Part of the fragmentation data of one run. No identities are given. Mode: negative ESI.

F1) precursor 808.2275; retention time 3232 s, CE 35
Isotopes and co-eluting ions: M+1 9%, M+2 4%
  peak_mz    I(rel)
-------------------
 764.3282     1.000
 762.2156     0.163
 763.3806     0.151
 603.5426     0.143
 789.4776     0.095
 759.4201     0.095
 587.5685     0.086
 717.0484     0.070
 519.6536     0.067
 433.3983     0.048
 561.2736     0.047
 778.3809     0.046
 608.2242     0.045
 746.4471     0.044
 315.0857     0.041
 447.4592     0.037
 775.0373     0.036
 635.2982     0.035
 730.3830     0.033
 524.4357     0.032
 645.2781     0.031
 765.1083     0.030
 554.2582     0.030
 631.3948     0.029
 653.1455     0.029
 643.4250     0.028
 374.2778     0.027
 760.5422     0.027

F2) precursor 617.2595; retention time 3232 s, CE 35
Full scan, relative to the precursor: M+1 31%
  peak_mz    I(rel)
-------------------
 599.3885     1.000
 557.3923     0.187
 581.4112     0.021

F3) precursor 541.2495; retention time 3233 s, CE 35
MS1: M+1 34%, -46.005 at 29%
  peak_mz    I(rel)
-------------------
 523.7136     1.000
 502.3798     0.979
 497.0202     0.638
 310.3166     0.616
 495.4142     0.489
 239.1674     0.459
 499.6100     0.404
 441.4550     0.403
 376.1361     0.402
 289.1999     0.372
 220.7957     0.371
 394.3793     0.341
 482.3319     0.312
 465.0734     0.286
 511.4775     0.282
 365.7837     0.281
 240.9909     0.262
 500.4531     0.230
 329.2200     0.229
 347.1888     0.220
 202.8998     0.149
 247.1655     0.119

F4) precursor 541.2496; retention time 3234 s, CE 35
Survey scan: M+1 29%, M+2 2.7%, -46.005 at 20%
  peak_mz    I(rel)
-------------------
 337.1290     1.000
 520.3786     0.737
 523.3460     0.670
 398.7565     0.380
 521.5939     0.352
 430.7587     0.346
 317.1349     0.313
 481.4053     0.165
 499.5434     0.158
 341.9664     0.144
 497.4330     0.138
 463.7077     0.065

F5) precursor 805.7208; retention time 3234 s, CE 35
  peak_mz    I(rel)
-------------------
 761.3013     1.000

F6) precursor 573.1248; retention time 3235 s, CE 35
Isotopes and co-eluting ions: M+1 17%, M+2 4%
  peak_mz    I(rel)
-------------------
 529.2437     1.000
 536.4175     0.047
 481.2480     0.035
 518.7539     0.033
 365.2508     0.031
 485.2713     0.030
 509.4672     0.022
 558.1542     0.021

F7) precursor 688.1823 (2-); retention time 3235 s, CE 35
  peak_mz    I(rel)
-------------------
 507.1020     1.000
 525.2115     0.923
 669.2115     0.893
 269.1151     0.820
 567.4030     0.786
 627.4219     0.783
 670.2306     0.521
 588.3331     0.494
 666.3278     0.485
 496.6169     0.439
 398.9285     0.413
 658.9317     0.355
 644.3986     0.337
 599.5660     0.297
 523.9841     0.257
 787.0366     0.233
 577.6477     0.205
 679.5253     0.185
 652.2073     0.184
 656.3629     0.165
 526.5796     0.161
 611.4539     0.143
 583.4124     0.140
 628.6819     0.137
 477.0462     0.127
 415.3189     0.126
 206.1872     0.116
 329.2348     0.077

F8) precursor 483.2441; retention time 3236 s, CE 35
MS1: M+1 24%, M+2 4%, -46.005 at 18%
  peak_mz    I(rel)
-------------------
 437.2829     1.000

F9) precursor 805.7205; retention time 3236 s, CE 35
  peak_mz    I(rel)
-------------------
 761.2582     1.000

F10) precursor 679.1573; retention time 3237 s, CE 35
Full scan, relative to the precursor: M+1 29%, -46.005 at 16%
  peak_mz    I(rel)
-------------------
 503.3918     1.000
 634.8780     0.555
 635.6119     0.484
 661.5392     0.393
 617.7646     0.216
 351.4352     0.201
 502.7916     0.180
 563.1298     0.170
 618.9891     0.134
 405.2561     0.113
 655.7664     0.089
 619.6948     0.075
 621.3127     0.073
 495.5773     0.073
 276.0560     0.069
 343.2969     0.063
 636.4490     0.054
 428.2995     0.051
 660.4191     0.049
 554.0950     0.048
 339.1336     0.036
 575.6838     0.036

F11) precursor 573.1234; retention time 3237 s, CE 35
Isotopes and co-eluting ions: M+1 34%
  peak_mz    I(rel)
-------------------
 529.1707     1.000
 529.9570     0.069
 555.2697     0.058
 487.2077     0.048
 233.9904     0.036
 526.3082     0.034
 285.0992     0.029
 542.2542     0.026
 552.1857     0.025
 397.3645     0.023
 518.1221     0.021
 367.0787     0.021

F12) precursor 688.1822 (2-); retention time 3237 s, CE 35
  peak_mz    I(rel)
-------------------
 666.5215     1.000
 496.3369     0.852
 641.7440     0.714
 643.4909     0.656
 601.2582     0.633
 526.6577     0.628
 669.5486     0.483
 769.8594     0.445
 549.3835     0.387
 325.4691     0.347
 505.9066     0.321
 567.2805     0.296
 618.4530     0.290
 628.8466     0.277
 587.2676     0.270
 493.4011     0.250
 627.6912     0.223
 645.3549     0.219
 538.2429     0.209
 459.2093     0.192
 511.1362     0.177
 483.5705     0.149
 603.4540     0.148
 563.2861     0.144
 481.4368     0.136
 657.2655     0.131
 588.4815     0.121
 559.6177     0.118

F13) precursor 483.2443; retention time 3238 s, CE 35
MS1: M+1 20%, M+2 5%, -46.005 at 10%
  peak_mz    I(rel)
-------------------
 437.2587     1.000

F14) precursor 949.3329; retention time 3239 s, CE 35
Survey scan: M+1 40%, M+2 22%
  peak_mz    I(rel)
-------------------
 905.3606     1.000
 605.2961     0.049
 931.4688     0.043
 587.2035     0.040
 930.5085     0.021

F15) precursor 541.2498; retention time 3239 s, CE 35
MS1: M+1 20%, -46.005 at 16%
  peak_mz    I(rel)
-------------------
 505.4714     1.000
 525.2105     0.507
 393.6928     0.428
 398.3231     0.328
 466.3135     0.305
 474.3461     0.293
 453.4089     0.270
 438.1489     0.212
 470.1748     0.211
 497.5152     0.193
 498.3878     0.143
 413.2261     0.122
 454.2667     0.113

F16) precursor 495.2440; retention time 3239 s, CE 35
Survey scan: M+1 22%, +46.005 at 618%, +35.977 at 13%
  peak_mz    I(rel)
-------------------
 351.1801     1.000
 369.1414     0.250
 293.0105     0.191
 143.0794     0.134
 449.3206     0.067
 233.0605     0.060
 333.2290     0.040
 330.3584     0.034
 476.4698     0.031
 219.1168     0.028
 403.4547     0.020

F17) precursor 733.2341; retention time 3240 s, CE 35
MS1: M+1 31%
  peak_mz    I(rel)
-------------------
 545.2189     1.000
 563.3712     0.465
 269.1170     0.349
 463.3812     0.097
 715.3920     0.044
 688.8013     0.031
 613.3903     0.025

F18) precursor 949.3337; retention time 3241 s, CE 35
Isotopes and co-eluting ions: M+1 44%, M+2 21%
  peak_mz    I(rel)
-------------------
 905.3979     1.000
 587.3979     0.050
 605.3528     0.046
 931.2341     0.035
 889.4871     0.024
 887.3777     0.020

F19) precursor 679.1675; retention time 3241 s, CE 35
  peak_mz    I(rel)
-------------------
 503.3511     1.000
 635.3517     0.532
 660.4528     0.489
 661.7055     0.147
 502.5071     0.134
 620.5159     0.125
 343.0755     0.099
 634.5804     0.074
 617.3608     0.072
 591.3893     0.068
 646.5490     0.067
 442.8507     0.067
 573.6766     0.062
 466.1532     0.059
 549.4427     0.057
 438.4131     0.055
 504.0358     0.055
 445.3126     0.054
 541.2691     0.050
 518.5631     0.048
 645.2100     0.045
 647.6514     0.041
 348.4156     0.041
 431.2273     0.040
 618.0405     0.039
 493.2211     0.039
 587.5899     0.034
 606.2968     0.034

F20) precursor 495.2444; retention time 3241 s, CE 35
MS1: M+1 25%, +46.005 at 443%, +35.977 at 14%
  peak_mz    I(rel)
-------------------
 351.1543     1.000
 369.2863     0.240
 293.1191     0.218
 143.0979     0.134
 449.3257     0.081
 233.1320     0.058
 218.9922     0.045
 451.4360     0.034
 276.9293     0.030
 363.2486     0.028
 236.9875     0.027
 477.5855     0.025
 463.2690     0.024
 450.3604     0.020

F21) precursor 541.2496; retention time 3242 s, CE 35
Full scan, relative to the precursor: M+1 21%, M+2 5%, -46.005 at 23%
  peak_mz    I(rel)
-------------------
 436.2928     1.000
 532.7233     0.859
 523.5365     0.829
 497.1600     0.667
 470.4118     0.623
 524.1797     0.585
 527.4724     0.579
 394.1047     0.541
 448.1484     0.536
 502.4511     0.388
 456.4377     0.365
 508.4494     0.296
 498.5383     0.296
 505.3159     0.286
 479.8584     0.284
 377.1732     0.227
 338.1849     0.215
 375.1719     0.134

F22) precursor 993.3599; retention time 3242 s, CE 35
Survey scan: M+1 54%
  peak_mz    I(rel)
-------------------
 949.6005     1.000
 948.9934     0.439

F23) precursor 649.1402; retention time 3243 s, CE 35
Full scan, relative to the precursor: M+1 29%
  peak_mz    I(rel)
-------------------
 604.2845     1.000
 605.1710     0.779
 631.3087     0.625
 607.2547     0.219
 606.2701     0.215
 473.4438     0.205
 616.3006     0.176
 313.2809     0.153
 553.9252     0.147
 587.1274     0.143
 294.2363     0.127
 495.3951     0.115
 505.5345     0.105
 630.3325     0.102
 448.7634     0.101
 393.3034     0.100
 409.3690     0.096
 613.6265     0.096
 617.6304     0.095
 529.8005     0.085
 589.5411     0.082
 612.3646     0.080
 547.2333     0.076
 381.1377     0.073
 563.2329     0.063
 523.2784     0.062
 457.5436     0.053
 588.2790     0.053

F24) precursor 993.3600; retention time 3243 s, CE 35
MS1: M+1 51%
  peak_mz    I(rel)
-------------------
 949.6270     1.000
 948.9719     0.351

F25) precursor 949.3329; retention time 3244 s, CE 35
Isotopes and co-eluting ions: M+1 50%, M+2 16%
  peak_mz    I(rel)
-------------------
 905.4280     1.000
 906.4201     0.265
 587.3344     0.067
 931.3975     0.060
 605.2635     0.052
 889.3062     0.036
 588.2140     0.031
 606.4432     0.021

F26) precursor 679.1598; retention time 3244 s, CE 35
  peak_mz    I(rel)
-------------------
 635.3680     1.000
 660.3347     0.846
 503.4181     0.794
 646.4537     0.728
 661.3869     0.649
 617.3660     0.544
 607.2356     0.484
 341.2111     0.326
 618.3963     0.290
 634.5781     0.230
 466.1805     0.205
 643.4351     0.195
 555.2246     0.183
 371.1683     0.179
 429.4492     0.153
 562.8161     0.129
 619.3774     0.129
 628.4068     0.128
 606.1618     0.123
 501.3373     0.122
 482.4373     0.116
 645.6528     0.116
 502.4594     0.115
 452.1453     0.115
 633.2504     0.110
 642.8286     0.107
 584.0560     0.098
 479.4348     0.089

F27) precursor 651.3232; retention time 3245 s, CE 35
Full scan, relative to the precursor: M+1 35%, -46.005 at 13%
  peak_mz    I(rel)
-------------------
 475.4080     1.000
 633.5081     0.154
 457.4219     0.061
 591.3937     0.056
 589.4816     0.052

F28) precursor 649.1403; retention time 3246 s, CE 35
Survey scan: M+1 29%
  peak_mz    I(rel)
-------------------
 631.4778     1.000
 605.4606     0.817
 604.5319     0.495
 615.9533     0.475
 563.3591     0.308
 313.1308     0.305
 427.3663     0.234
 587.3220     0.224
 613.7399     0.213
 527.3246     0.203
 472.7725     0.169
 630.4169     0.168
 473.4715     0.166
 457.3233     0.164
 553.4359     0.156
 606.8661     0.148
 589.2695     0.126
 484.2363     0.119
 343.8643     0.116
 579.3264     0.111
 588.1492     0.107
 379.2801     0.105
 440.2003     0.101
 201.2234     0.097
 376.1318     0.095
 572.5925     0.090
 616.8724     0.088
 267.1499     0.077

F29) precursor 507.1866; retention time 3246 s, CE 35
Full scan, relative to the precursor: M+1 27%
  peak_mz    I(rel)
-------------------
 199.1274     1.000
 343.2243     0.896
 163.0482     0.767
 283.0729     0.536
 241.1678     0.327
 471.0628     0.270
 461.1354     0.214
 155.1251     0.184
 253.0672     0.130
 325.1481     0.050
 222.8598     0.047
 369.1862     0.038
 213.2429     0.037
 254.9865     0.037
 181.0963     0.036
 195.1078     0.034
 345.2405     0.028
 445.2463     0.028
 169.1146     0.022

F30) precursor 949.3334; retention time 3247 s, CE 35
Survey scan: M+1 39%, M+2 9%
  peak_mz    I(rel)
-------------------
 905.4045     1.000
 906.4892     0.797
 587.1489     0.197
 605.2266     0.149
 889.3792     0.102
 932.4345     0.079
 931.4183     0.075
 588.4142     0.055
 888.3901     0.037
 269.1651     0.025
 606.1699     0.023
 890.4935     0.022

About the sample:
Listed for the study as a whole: Petroselinum crispum, blank sample
Acquired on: LTQ-FT (Thermo Fisher Scientific)
Sample: organism: Petroselinum crispum; treatment: cultivation shelf grown; tissue: shoot; cultivar: Paramount
Project: LC-MS analysis of parsley
Repository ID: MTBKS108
